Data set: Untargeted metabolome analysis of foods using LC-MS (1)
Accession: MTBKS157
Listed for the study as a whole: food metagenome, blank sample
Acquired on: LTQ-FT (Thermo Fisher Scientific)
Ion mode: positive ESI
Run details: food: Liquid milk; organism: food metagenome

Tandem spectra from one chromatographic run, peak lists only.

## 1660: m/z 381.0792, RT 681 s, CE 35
255.0225	100

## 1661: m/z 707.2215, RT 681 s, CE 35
365.1553	100

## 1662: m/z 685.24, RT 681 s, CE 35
667.0477	88
649.2542	7
504.8726	100
486.4135	42
342.7877	16

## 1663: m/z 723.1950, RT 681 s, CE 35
381.1237	100

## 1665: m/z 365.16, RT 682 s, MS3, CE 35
347.2712	46
305.1239	100
203.0961	12

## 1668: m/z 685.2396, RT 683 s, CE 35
667.0594	27
627.6776	100
575.8988	18
343.2514	45

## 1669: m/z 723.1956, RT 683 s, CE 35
381.1163	100

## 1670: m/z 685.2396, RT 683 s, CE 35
666.8688	100
648.8216	25
505.1335	5
504.5104	3
486.9627	10
343.0124	31
324.7529	12

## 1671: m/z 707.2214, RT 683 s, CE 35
365.1515	100

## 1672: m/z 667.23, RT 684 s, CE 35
648.8488	100
504.8765	9
486.6949	34
343.0435	12
324.9073	32

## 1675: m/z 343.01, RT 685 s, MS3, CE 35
325.3526	100
324.5093	71
270.2332	39

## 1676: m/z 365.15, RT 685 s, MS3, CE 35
347.2146	59
305.1519	100
245.1480	5
203.0062	17
185.0211	7

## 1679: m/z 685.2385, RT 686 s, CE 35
667.4154	20
666.8090	63
649.0699	100
499.5519	95
487.0002	73
384.6802	49
378.3904	40
361.1409	78

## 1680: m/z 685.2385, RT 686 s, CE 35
668.1329	12
666.8265	100
649.0308	28
504.8736	9
487.1187	8
365.8300	4
344.0103	5
343.1562	50
341.7195	4
325.1148	4

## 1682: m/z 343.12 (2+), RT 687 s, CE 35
324.8594	100
180.8318	5
162.9318	11

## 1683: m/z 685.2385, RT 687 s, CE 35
649.3231	83
523.4753	16
506.7655	100
489.0628	85
461.9310	36
345.0792	95
327.0182	84
326.0974	34
324.8480	65

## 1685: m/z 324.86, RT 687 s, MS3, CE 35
162.7574	100
145.1196	60
125.9518	74

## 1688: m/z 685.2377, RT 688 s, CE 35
666.9537	100
666.3465	26
649.0197	35
648.3350	6
505.0361	14
504.3650	4
486.9821	8
486.2697	3
342.9760	49
324.8411	19

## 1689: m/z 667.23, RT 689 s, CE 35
648.5452	81
613.5735	51
595.1299	100
505.0375	51
486.9082	62
343.2960	24
324.9613	54
311.0638	38

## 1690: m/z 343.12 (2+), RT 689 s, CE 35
325.0391	100
324.4243	20
306.6881	4
180.8750	6
162.8973	10

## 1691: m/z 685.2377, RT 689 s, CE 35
669.4344	3
668.7833	100
658.8061	29
651.0787	9
573.4492	11
547.5323	36
507.3278	17
506.2099	17
344.7661	12
325.2015	33

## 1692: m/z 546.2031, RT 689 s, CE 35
528.1651	98
366.0884	28
343.0753	8
324.9364	11
307.1193	3
222.0639	5
204.1203	100
185.9454	13

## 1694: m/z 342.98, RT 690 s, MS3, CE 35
324.8223	100
306.7855	34
181.0217	5
162.8588	16

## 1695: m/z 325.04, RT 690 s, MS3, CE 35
306.9622	42
304.9809	13
287.9008	12
271.0751	21
162.9178	100

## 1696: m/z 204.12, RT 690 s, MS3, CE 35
186.0628	9
126.0538	100

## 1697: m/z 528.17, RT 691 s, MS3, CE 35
362.6740	57
204.2152	100

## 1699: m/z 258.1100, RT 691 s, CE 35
103.9748	100

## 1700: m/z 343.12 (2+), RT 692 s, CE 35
324.9240	100
324.3179	15
307.0324	3
306.3549	5
288.7916	3
180.7476	9
162.8534	19

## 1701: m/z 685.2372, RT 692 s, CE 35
669.1964	100
668.3778	26
651.2082	42
576.1251	31
507.1345	7
488.8098	26
326.0503	9

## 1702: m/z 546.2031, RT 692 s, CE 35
528.0411	90
383.3779	5
365.9631	62
343.1095	14
325.1995	13
204.0597	100
186.1905	7
181.0607	3

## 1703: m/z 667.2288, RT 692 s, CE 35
649.9472	100
648.8842	9
506.0393	41
488.1885	16
487.1813	32
484.5844	4
342.8241	4
325.8222	14
324.7746	19

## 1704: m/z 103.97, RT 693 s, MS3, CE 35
59.8576	100

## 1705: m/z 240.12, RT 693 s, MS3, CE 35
181.0428	74
85.9325	100

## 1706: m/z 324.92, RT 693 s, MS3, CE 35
289.1009	87
163.0703	100
140.1352	40
126.8461	31

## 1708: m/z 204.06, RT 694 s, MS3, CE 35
125.9957	100

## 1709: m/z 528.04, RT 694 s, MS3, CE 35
365.8099	65
236.1697	69
203.7321	100

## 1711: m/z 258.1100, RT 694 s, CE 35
103.9667	100

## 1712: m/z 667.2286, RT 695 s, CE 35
649.6185	35
350.7499	100
310.5448	47

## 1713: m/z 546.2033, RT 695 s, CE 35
528.0956	86
384.1473	4
366.0520	57
342.9275	9
324.9147	9
203.9717	100
186.0814	6

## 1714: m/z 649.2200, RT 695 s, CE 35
486.7070	14
325.0357	100
254.4932	10

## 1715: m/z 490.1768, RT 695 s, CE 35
325.0032	19
191.2203	8
148.0533	100

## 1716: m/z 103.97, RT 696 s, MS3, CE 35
59.9292	100

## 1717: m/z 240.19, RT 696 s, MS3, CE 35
196.8617	44
86.1611	100

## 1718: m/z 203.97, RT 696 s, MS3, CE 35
126.0928	97
118.6552	100

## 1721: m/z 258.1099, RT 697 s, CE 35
104.0159	100

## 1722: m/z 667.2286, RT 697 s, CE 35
505.1339	82
324.8493	100

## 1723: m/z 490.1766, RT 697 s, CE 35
473.4290	4
342.9406	6
324.8369	8
148.0384	100

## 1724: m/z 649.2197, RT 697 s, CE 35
486.9483	51
486.3230	12
324.9775	100
324.3613	7
315.7642	3
306.7596	5

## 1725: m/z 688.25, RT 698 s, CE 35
671.4935	61
670.1367	45
659.6232	44
629.1778	100
592.3730	46
569.0220	15
527.2990	92
509.3473	49
478.7675	9
407.2985	14
383.3038	18
365.2797	60
349.3721	30
347.4066	30
344.8798	25
343.9884	28
327.0402	14
305.1312	19

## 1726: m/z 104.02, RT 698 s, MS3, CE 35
59.8750	100

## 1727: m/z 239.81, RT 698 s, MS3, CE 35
181.0561	100

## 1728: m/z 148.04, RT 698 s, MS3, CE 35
129.8927	100
102.3679	14

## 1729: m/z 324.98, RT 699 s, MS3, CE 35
162.7509	100
126.9826	40

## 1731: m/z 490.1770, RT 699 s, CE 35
342.8334	10
325.2468	4
324.4554	7
148.0188	100

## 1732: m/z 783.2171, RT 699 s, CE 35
743.7325	66
718.0495	100
469.5524	42

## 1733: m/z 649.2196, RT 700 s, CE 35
487.0153	59
486.3160	9
325.0089	100
324.3231	18
306.9136	5
288.8429	4
270.9237	6

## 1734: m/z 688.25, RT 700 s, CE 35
671.5533	18
629.3677	100
599.7267	6
569.2584	7
527.3242	57
525.4838	6
509.4107	26
467.4027	8
463.2739	5
461.5018	3
437.2684	6
407.2120	9
365.3502	44
347.0616	34
305.2345	27

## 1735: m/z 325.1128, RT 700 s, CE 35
289.0091	20
271.0303	7
269.2140	62
268.1927	100
162.9338	56
144.8940	11

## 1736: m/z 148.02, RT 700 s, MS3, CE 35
129.9347	100
101.8794	42
83.8049	17

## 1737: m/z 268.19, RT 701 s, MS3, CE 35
252.2166	6
212.1272	100

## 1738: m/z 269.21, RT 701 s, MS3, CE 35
253.0815	12
213.1903	100
212.0676	28

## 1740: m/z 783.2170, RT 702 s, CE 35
635.9772	100

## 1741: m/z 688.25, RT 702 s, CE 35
671.1917	85
669.7388	40
652.0586	65
651.3564	50
629.4454	77
599.1292	10
527.3166	100
407.4129	46
365.1908	26
347.2319	21
344.8226	17
325.0392	12
310.2503	7
288.7808	32

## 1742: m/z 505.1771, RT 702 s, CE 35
486.9209	75
450.4452	4
343.2642	13
324.9557	100
162.9401	7

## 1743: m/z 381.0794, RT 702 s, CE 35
363.1084	100
353.1902	79
335.3497	90
186.5677	33

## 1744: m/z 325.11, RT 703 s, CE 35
306.9384	18
288.9291	14
270.8901	6
269.3225	65
268.1417	100
162.8866	54
144.9275	15
112.0817	4

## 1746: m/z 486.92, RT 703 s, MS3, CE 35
325.2375	100
321.7769	20
222.0981	100

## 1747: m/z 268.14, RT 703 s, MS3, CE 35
252.3147	5
212.1013	100

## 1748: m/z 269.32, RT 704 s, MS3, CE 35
213.1286	100
212.1481	49

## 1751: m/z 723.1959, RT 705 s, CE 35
381.1863	100
297.0068	4

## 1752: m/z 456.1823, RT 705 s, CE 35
397.3658	45
336.6594	100

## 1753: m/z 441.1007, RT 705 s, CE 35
422.8007	7
342.9070	100
324.6838	9
306.8518	5
287.1599	5

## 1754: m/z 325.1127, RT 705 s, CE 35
307.0189	4
270.9828	4
269.1685	25
268.1572	100
212.0959	3
162.9245	22
144.9330	5

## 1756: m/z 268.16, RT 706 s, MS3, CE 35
252.0528	10
212.1423	100
